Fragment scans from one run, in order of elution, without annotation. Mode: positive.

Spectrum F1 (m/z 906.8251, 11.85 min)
74.0970:261  90.9770:479  129.9874:29  158.9639:532  226.9512:1000  227.9550:36  265.9616:21  294.9399:55  362.9260:191  363.9283:25  430.9124:79

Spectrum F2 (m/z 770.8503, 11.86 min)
57.0705:29  74.0970:126  90.9771:662  129.9875:24  158.9641:601  217.0336:62  226.9514:1000  227.9549:49  294.9406:44  362.9256:93

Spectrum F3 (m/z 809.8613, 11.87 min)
57.0706:154  62.9825:43  69.0703:32  74.0970:1000  75.1002:53  81.0702:41  90.9772:476  109.1015:26  121.1013:43  129.9875:611  158.9642:324  197.9750:145  211.8039:32  220.2475:93  226.9510:462  265.9621:655  266.9643:30  362.9266:36  401.9372:29  402.0659:29  797.5457:39

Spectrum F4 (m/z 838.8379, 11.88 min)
59.0496:39  74.0970:224  90.9771:531  158.9640:547  217.8717:55  226.9513:1000  227.9556:46  294.9388:52  362.9261:164  430.9119:54  726.5416:28

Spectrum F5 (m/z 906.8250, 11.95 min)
74.0970:208  90.9771:494  129.9877:20  158.9640:526  216.8826:88  226.9512:1000  227.9541:38  294.9403:45  303.3411:21  362.9260:219  430.9139:70

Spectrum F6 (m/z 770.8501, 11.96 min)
57.0704:23  74.0970:85  90.9771:615  158.9640:597  226.9513:1000  227.9549:28  294.9396:28  362.9256:83

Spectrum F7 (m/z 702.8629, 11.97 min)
74.0969:40  89.0602:65  90.9771:720  133.0855:25  158.9640:606  164.0933:42  226.9513:1000  227.9542:45  294.9390:23  362.9239:47

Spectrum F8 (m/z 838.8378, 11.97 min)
59.0497:26  74.0969:172  90.9770:498  158.9639:509  218.0587:45  226.9512:1000  227.9543:46  294.9388:51  362.9261:181  430.9147:46

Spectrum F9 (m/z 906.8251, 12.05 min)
74.0970:186  90.9771:462  158.9641:493  217.2693:61  226.9513:1000  227.9549:55  294.9385:45  362.9261:226  430.9131:76

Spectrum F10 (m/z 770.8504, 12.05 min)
57.0705:21  74.0969:70  90.9770:683  129.9874:21  158.9639:604  226.9512:1000  227.9547:46  294.9373:37  362.9257:103

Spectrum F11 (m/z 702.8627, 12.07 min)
74.0969:40  89.0601:65  90.9770:815  129.9877:21  133.0861:33  158.9639:666  164.0931:45  226.9511:1000  227.9543:40  294.9385:23  362.9254:53

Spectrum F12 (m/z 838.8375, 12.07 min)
74.0971:160  90.9771:515  158.9641:506  217.8700:39  226.9513:1000  227.9553:36  265.9631:22  294.9393:54  362.9260:182  430.9129:48

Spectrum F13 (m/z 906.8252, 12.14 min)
74.0970:196  90.9771:431  158.9640:500  219.7482:33  226.9513:1000  227.9550:34  294.9386:53  362.9262:188  430.9135:75

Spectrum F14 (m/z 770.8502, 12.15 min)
57.0705:20  74.0970:69  90.9771:644  129.9873:20  158.9640:584  226.9513:1000  227.9546:45  294.9387:36  362.9261:96

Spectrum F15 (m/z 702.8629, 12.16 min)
74.0969:37  89.0601:54  90.9771:782  133.0862:32  158.9640:650  164.0932:40  226.9513:1000  227.9547:41  294.9386:24  362.9252:46

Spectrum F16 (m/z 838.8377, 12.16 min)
74.0970:136  90.9770:481  158.9639:550  217.8506:27  226.9512:1000  227.9549:37  294.9386:52  362.9257:197  430.9121:44

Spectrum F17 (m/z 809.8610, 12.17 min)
57.0707:162  57.0733:34  58.0738:30  62.9822:84  74.0970:1000  75.1003:44  83.0860:43  90.9771:504  109.1009:47  129.9876:711  158.9641:435  191.1781:42  197.9746:185  217.1791:268  226.9513:663  265.9621:761  266.9647:57  296.0351:36  303.3407:52  362.9246:43  401.9364:60  402.6732:33  781.8568:37

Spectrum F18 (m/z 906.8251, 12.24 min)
74.0970:141  90.9771:463  158.9640:491  226.9513:1000  227.9549:45  294.9378:46  362.9264:201  430.9115:78

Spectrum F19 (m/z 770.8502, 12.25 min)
74.0969:52  90.9771:665  158.9641:593  217.2600:51  226.9513:1000  227.9545:41  294.9380:31  362.9261:112

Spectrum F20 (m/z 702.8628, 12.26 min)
74.0969:24  89.0602:53  90.9771:739  133.0861:25  158.9640:645  164.0928:26  217.8608:33  226.9513:1000  227.9548:43  294.9388:21  362.9259:46

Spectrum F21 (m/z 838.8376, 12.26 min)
74.0969:132  90.9770:482  158.9639:502  226.9512:1000  227.9551:46  294.9382:56  362.9258:162  430.9133:64

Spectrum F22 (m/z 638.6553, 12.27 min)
57.0706:115  59.0497:33  61.0766:38  69.0703:28  71.0861:36  74.0970:563  75.1001:27  83.0858:25  85.1018:24  95.0856:25  97.1014:21  281.2945:250  282.2782:1000  283.2849:182  299.3057:256  300.3094:57  303.3287:23  309.2867:21  309.3258:271  310.3093:982  311.3147:250  327.3367:213  328.3400:53  360.2683:22  374.2815:25  445.3661:23  565.5643:101  566.5649:51

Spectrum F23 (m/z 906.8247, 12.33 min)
74.0970:163  90.9771:454  158.9640:498  219.7472:28  226.9513:1000  227.9540:43  265.9626:21  294.9390:50  362.9257:198  430.9125:73

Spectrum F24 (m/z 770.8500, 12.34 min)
74.0970:74  90.9771:640  158.9640:621  226.9512:1000  227.9556:43  294.9380:35  362.9262:97

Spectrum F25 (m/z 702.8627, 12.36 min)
74.0970:23  89.0600:47  90.9770:717  133.0858:21  158.9638:624  164.0927:28  226.9511:1000  227.9540:43  294.9384:29  362.9247:44

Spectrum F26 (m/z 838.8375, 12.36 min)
74.0970:115  90.9770:535  158.9640:502  217.8611:35  226.9512:1000  227.9550:41  294.9379:52  362.9259:182  430.9144:52

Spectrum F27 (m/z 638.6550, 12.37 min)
57.0705:102  61.0765:26  71.0859:29  74.0970:542  75.1002:21  281.2950:272  282.2782:1000  283.2834:224  284.2849:21  299.3055:265  300.3093:69  309.3261:299  310.3092:941  311.3136:270  312.3167:25  327.3366:229  328.3398:70  565.5659:106  566.5695:75

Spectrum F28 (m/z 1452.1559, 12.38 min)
101.1157:318  119.0730:53  134.0965:879  135.0999:131  158.9641:69  162.0912:67  190.0866:46  219.7995:39  226.9515:141  241.1911:32  247.1803:36  258.1488:129  259.1522:34  265.9623:32  275.1753:88  346.2132:61  362.9265:34  388.2579:64  389.2636:45  394.4039:35  549.4986:1000  550.5016:841  551.5023:146  662.5782:97  663.5837:82  936.7498:116  937.7557:227  938.7554:85

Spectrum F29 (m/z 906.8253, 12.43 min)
74.0970:126  90.9771:446  158.9640:480  226.9513:1000  227.9552:41  294.9388:60  362.9257:193  430.9134:86

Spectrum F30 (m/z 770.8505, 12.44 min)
74.0970:55  90.9771:663  158.9639:604  226.9512:1000  227.9547:42  294.9395:37  362.9259:87

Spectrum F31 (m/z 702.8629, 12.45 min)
74.0970:21  89.0601:36  90.9771:752  133.0859:24  158.9640:638  164.0933:27  226.9512:1000  227.9551:36  294.9388:26  362.9255:45

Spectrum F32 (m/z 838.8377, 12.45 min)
74.0969:105  90.9771:472  158.9640:517  217.8521:32  226.9512:1000  227.9536:39  294.9392:52  362.9259:182  430.9132:51

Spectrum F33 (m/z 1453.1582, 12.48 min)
101.1156:391  105.0696:33  119.0727:57  134.0964:969  135.0999:159  158.9637:72  162.0907:59  190.0858:36  226.9513:174  241.1902:55  247.1815:66  258.1483:122  259.1511:38  265.9615:33  275.1736:65  346.2136:68  354.2734:34  388.2571:64  389.2609:43  430.9119:35  549.4986:1000  550.5015:822  551.5047:147  662.5815:70  663.5858:94  936.7471:95  937.7504:230  938.7628:80

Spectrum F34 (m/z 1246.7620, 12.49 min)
90.9771:228  158.9639:332  226.9250:23  226.9511:1000  227.9543:33  265.9625:32  294.9366:51  362.9256:268  430.9132:305  431.9171:25  498.9006:77  566.8864:44

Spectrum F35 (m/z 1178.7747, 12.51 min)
90.9771:283  158.9640:366  216.9463:75  226.9512:1000  227.9550:31  265.9621:33  294.9377:56  362.9259:251  363.9306:21  430.9130:258  431.9166:26  498.8992:49  566.8843:20

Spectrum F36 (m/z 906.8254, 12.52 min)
74.0970:126  90.9771:451  158.9640:475  226.9513:1000  227.9549:39  294.9386:54  303.3420:29  362.9257:196  430.9131:72

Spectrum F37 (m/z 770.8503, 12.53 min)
74.0969:51  90.9771:634  158.9640:550  217.2546:40  226.9513:1000  227.9552:41  294.9391:40  362.9257:97

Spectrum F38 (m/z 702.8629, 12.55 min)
74.0970:20  89.0603:44  90.9771:727  133.0858:22  158.9641:652  164.0927:20  226.9514:1000  227.9548:45  294.9381:25  362.9252:53

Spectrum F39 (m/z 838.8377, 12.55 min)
74.0970:109  90.9771:484  158.9640:502  217.8650:29  226.9512:1000  227.9546:41  294.9382:55  362.9257:167  430.9138:51

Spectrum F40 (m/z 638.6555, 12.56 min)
57.0706:104  61.0766:24  69.0705:25  71.0861:31  74.0970:583  75.1002:21  81.0703:21  95.0857:21  281.2948:277  282.2782:1000  283.2843:196  299.3055:278  300.3079:43  303.3457:27  309.3260:256  310.3092:946  311.3139:229  327.3369:233  328.3420:60  360.2678:22  565.5658:92  566.5662:52

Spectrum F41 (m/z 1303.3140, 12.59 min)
90.9770:46  100.9756:12  144.9185:34  144.9305:13  145.0303:26  158.9641:47  161.1323:12  163.9335:13  167.0560:15  173.1332:12  191.1788:18  216.9225:15  226.9512:123  265.9621:19  285.0079:16  286.0123:12  287.0067:17  288.0085:12  301.0594:14  302.0594:12  352.8980:12  358.0658:14  361.0252:14  362.9306:25  420.8854:24  430.9155:26  1282.2687:14  1303.3138:1000

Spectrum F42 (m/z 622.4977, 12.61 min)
57.0706:21  64.9782:23  71.0863:18  74.0970:105  80.9485:85  90.9771:159  93.0030:14  129.9876:22  158.9646:83  216.9223:91  226.9508:134  303.3121:40  303.3524:30  480.3267:20  481.3244:22  522.3731:48  523.3766:33  536.3901:183  537.3926:180  538.3975:48  592.4524:39  593.4469:19  607.4719:32  622.4981:1000

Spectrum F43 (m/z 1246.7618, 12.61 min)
90.9770:219  158.9641:342  226.9513:1000  227.9549:31  265.9621:40  294.9384:44  362.9261:266  430.8509:21  430.9135:302  431.9162:23  498.8998:88  566.8922:62

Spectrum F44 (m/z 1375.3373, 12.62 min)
100.1124:11  152.8098:45  152.8248:10  152.9206:33  153.0318:23  153.1438:10  158.9639:18  167.0554:11  225.0424:7  226.9514:45  285.0102:7  286.0100:10  287.0061:8  299.0608:10  303.3511:11  343.8138:11  344.0664:8  355.0713:10  357.0679:8  358.0707:8  359.0273:10  361.0273:8  362.9228:9  430.9150:9  1360.3256:11  1361.3329:14  1362.3268:10  1375.3375:1000

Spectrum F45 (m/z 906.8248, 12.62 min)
74.0970:113  90.9770:454  158.9639:482  226.9511:1000  227.9548:45  294.9391:46  362.9259:194  430.9136:74

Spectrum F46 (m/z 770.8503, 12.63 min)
74.0970:41  90.9771:583  158.9640:566  226.9512:1000  227.9550:40  294.9389:39  362.9255:101

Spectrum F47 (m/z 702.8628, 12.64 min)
89.0601:39  90.9771:687  133.0859:22  158.9640:593  226.9512:1000  227.9548:49  294.9382:22  362.9249:50

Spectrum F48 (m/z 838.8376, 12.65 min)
74.0970:91  90.9771:510  158.9640:491  217.8506:33  226.9512:1000  227.9556:36  294.9391:52  362.9259:167  430.9123:46

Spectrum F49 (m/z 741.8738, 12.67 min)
52.9656:28  57.0706:65  60.0447:35  62.9823:86  64.9781:27  74.0969:206  83.0861:36  90.9771:771  95.0856:33  129.9876:1000  153.9095:29  158.9640:479  171.1353:27  197.9744:215  198.1386:28  217.0255:236  221.1537:62  226.9513:589  265.9623:844  266.9651:43  303.3112:35  303.3462:58  328.9935:30  401.9367:33  437.2997:31  673.5476:49

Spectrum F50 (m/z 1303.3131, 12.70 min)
90.9771:54  95.0861:19  98.0901:11  129.9876:17  144.9190:37  145.0306:21  158.9642:71  191.1803:18  216.9225:18  218.9218:12  226.9509:139  263.2201:11  265.9643:17  287.0089:16  288.0087:17  301.0596:17  303.3303:50  357.0700:15  362.0286:13  362.9248:16  420.8827:23  430.9140:28  488.8758:15  1303.3146:1000

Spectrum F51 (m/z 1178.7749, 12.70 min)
90.9770:277  129.9875:23  158.9639:363  226.9250:20  226.9512:1000  227.9549:37  265.9619:23  294.9385:64  303.3488:28  362.9258:272  430.9130:306  498.9002:70  566.8914:42

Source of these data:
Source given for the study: environmental samples
Acquired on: Q Exactive HF
Study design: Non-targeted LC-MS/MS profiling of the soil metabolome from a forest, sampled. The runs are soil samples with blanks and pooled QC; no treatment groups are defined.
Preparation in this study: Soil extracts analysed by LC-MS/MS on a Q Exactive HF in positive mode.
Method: positive mode LC-MS/MS, Q Exactive HF
Setting: forest
Material: forest soil
Title: Tuebingen Forest Soil Meta-Metabolome
